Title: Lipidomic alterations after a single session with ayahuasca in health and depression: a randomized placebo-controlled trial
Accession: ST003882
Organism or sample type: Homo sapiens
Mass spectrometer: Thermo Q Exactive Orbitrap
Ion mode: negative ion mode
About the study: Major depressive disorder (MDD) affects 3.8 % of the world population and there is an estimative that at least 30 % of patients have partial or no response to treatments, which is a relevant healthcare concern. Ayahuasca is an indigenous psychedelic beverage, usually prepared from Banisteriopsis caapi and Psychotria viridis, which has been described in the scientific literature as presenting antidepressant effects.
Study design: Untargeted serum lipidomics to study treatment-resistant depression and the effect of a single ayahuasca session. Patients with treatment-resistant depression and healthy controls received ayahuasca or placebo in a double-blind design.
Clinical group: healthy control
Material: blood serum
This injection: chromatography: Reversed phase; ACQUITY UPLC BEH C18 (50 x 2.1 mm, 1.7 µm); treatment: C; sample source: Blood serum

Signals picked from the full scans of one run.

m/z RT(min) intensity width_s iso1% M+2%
208.9450 0.08 2.3e5 14 - -
241.0721 0.09 1.1e5 12 - -
142.0120 0.09 6.1e4 5 - -
330.8418 0.10 6.7e4 5 - -
128.0353 0.10 6.7e4 9 - -
315.1812 0.10 6.5e4 5 - -
747.5658 0.12 6.6e4 9 - -
465.4311 0.13 1.0e5 3 - -
325.3111 0.14 7.5e4 6 - -
217.0349 0.14 7.3e4 6 - -
426.8796 0.15 4.1e5 8 23 13
504.8571 0.15 1.2e5 8 - -
141.0921 0.15 9.9e4 14 - -
339.3265 0.15 9.0e4 7 - -
143.0349 0.15 7.2e4 5 - -
268.9464 0.15 6.6e4 5 - -
340.9306 0.17 2.3e5 6 - -
191.0197 0.17 1.7e5 6 - -
418.9077 0.17 1.2e5 4 - -
262.9532 0.17 1.1e5 7 - -
271.9251 0.17 9.3e4 5 - -
138.9706 0.17 8.1e4 12 - -
341.1960 0.17 6.0e4 4 - -
208.8552 0.18 8.9e4 19 - -
225.7960 0.18 8.8e4 25 - -
163.0247 0.20 1.4e5 11 - -
412.8402 0.20 9.4e4 12 - -
155.1076 0.20 9.1e4 21 - -
209.0130 0.20 8.7e4 6 - -
275.1136 0.20 7.4e4 5 - -
314.7290 0.20 7.4e4 8 - -
472.8070 0.20 6.9e4 4 - -
294.1792 0.20 6.0e4 6 - -
311.2954 0.21 1.1e5 15 - -
221.8004 0.21 1.1e5 32 - -
334.8636 0.21 9.2e4 20 - -
112.0016 0.21 7.5e4 36 - -
197.0818 0.21 7.4e4 14 - -
257.2394 0.21 6.3e4 4 - -
125.9001 0.22 2.4e5 10 - -
